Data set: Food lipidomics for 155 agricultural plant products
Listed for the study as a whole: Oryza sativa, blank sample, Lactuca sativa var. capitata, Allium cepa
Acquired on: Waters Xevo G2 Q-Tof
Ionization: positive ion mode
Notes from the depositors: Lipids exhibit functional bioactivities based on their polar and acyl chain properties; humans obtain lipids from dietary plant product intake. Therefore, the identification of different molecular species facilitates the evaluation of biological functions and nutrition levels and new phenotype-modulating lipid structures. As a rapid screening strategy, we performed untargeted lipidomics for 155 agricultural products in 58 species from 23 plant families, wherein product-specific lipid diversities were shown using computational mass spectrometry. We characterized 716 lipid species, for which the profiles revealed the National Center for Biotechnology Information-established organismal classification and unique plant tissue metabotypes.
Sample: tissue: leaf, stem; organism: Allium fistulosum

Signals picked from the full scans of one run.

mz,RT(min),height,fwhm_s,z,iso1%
712.504,9.73,7.4e2,2,-,-
782.558,9.73,6.0e2,4,-,-
881.832,9.73,4.3e2,6,-,-
630.616,9.73,3.4e2,4,-,-
747.601,9.74,4.3e2,8,-,-
1009.910,9.74,4.3e2,5,1,46
1024.928,9.74,3.3e2,9,-,-
949.872,9.74,3.1e2,3,-,-
922.799,9.74,2.8e2,6,-,-
688.472,9.75,5.8e2,1,-,-
894.525,9.75,5.2e2,4,-,-
872.817,9.75,3.9e2,2,-,-
1023.871,9.75,3.9e2,3,-,-
171.147,9.75,3.3e2,9,-,-
693.437,9.75,4.5e2,1,-,-
880.829,9.76,8.4e2,4,-,-
1024.906,9.76,7.3e2,3,-,-
766.751,9.76,7.2e2,4,-,-
818.829,9.76,5.5e2,3,-,-
906.853,9.76,5.0e2,6,-,-
190.955,9.77,6.1e2,3,-,-
947.665,9.77,5.0e2,2,-,-
999.691,9.77,3.9e2,2,-,-
892.533,9.77,3.5e2,2,-,-
984.888,9.78,8.2e2,6,-,-
664.697,9.78,6.6e2,3,-,-
758.565,9.78,3.6e2,3,-,-
279.165,9.78,3.7e2,3,-,-
846.805,9.78,3.1e2,4,-,-
907.854,9.78,3.1e2,2,-,-
171.151,9.79,4.2e2,2,-,-
665.692,9.79,3.3e2,2,-,-
1021.889,9.79,1.5e3,2,-,-
622.657,9.79,5.3e2,3,-,-
691.514,9.79,4.0e2,1,-,-
241.207,9.79,3.8e2,1,-,-
985.911,9.79,2.6e2,4,-,-
427.385,9.79,3.8e2,2,-,-
338.348,9.80,3.3e2,2,-,-
713.506,9.80,3.1e2,4,-,-
621.654,9.80,1.4e3,3,-,-
893.539,9.80,4.5e2,1,-,-
338.337,9.80,4.2e2,1,-,-
1259.347,9.80,3.0e2,3,-,-
908.804,9.80,2.9e2,2,-,-
871.834,9.81,7.3e2,3,-,-
169.133,9.81,4.1e2,1,-,-
171.147,9.81,3.2e2,1,-,-
710.486,9.81,2.9e2,6,-,-
640.688,9.81,5.5e2,5,-,-
111.092,9.81,5.2e2,2,-,-
279.161,9.81,4.0e2,5,-,-
670.653,9.82,8.4e2,3,-,-
1020.900,9.82,7.7e2,2,-,-
423.398,9.82,5.6e2,3,-,-
934.862,9.82,4.9e2,5,1,63
167.036,9.82,4.6e2,5,-,-
129.104,9.82,4.2e2,4,-,-
872.603,9.82,4.0e2,3,-,-
712.494,9.82,2.8e2,1,-,-
696.672,9.82,5.5e2,5,1,67
427.372,9.82,4.0e2,1,-,-
671.653,9.82,6.3e2,2,-,-
338.341,9.82,5.9e2,1,-,-
190.960,9.82,5.6e2,10,-,-
716.522,9.82,4.5e2,2,-,-
894.540,9.82,3.0e2,3,-,-
622.662,9.83,9.5e2,2,1,22
1293.311,9.83,2.7e2,3,-,-
1012.922,9.83,7.0e2,2,-,-
1324.270,9.83,5.0e2,2,-,-
747.766,9.83,4.9e2,4,-,-
697.664,9.83,3.1e2,3,-,-
870.813,9.84,1.3e3,5,1,65
690.506,9.84,7.2e2,9,1,34
872.576,9.84,6.7e2,9,-,-
391.295,9.84,5.4e2,10,-,-
989.723,9.84,3.5e2,4,-,-
973.903,9.84,2.9e2,6,-,-
944.861,9.84,2.9e2,4,-,-
936.879,9.86,7.0e2,7,-,-
149.937,9.86,5.3e2,4,-,-
392.293,9.86,4.9e2,16,-,-
748.753,9.86,3.6e2,6,-,-
974.890,9.88,1.1e3,5,1,36
933.860,9.88,1.1e3,9,-,-
716.508,9.88,3.9e2,8,-,-
391.278,9.89,9.0e2,4,-,-
914.840,9.89,7.9e2,9,1,91
714.506,9.89,6.8e2,15,-,-
940.885,9.89,5.8e2,8,-,-
690.518,9.89,5.7e2,6,-,-
477.445,9.89,4.1e2,7,-,-
859.114,9.89,3.5e2,8,-,-
887.841,9.91,7.8e2,7,-,-
952.688,9.91,4.4e2,8,-,-
531.490,9.91,3.9e2,6,-,-
177.166,9.91,3.5e2,7,-,-
231.212,9.91,3.3e2,8,-,-
191.180,9.91,3.1e2,8,-,-
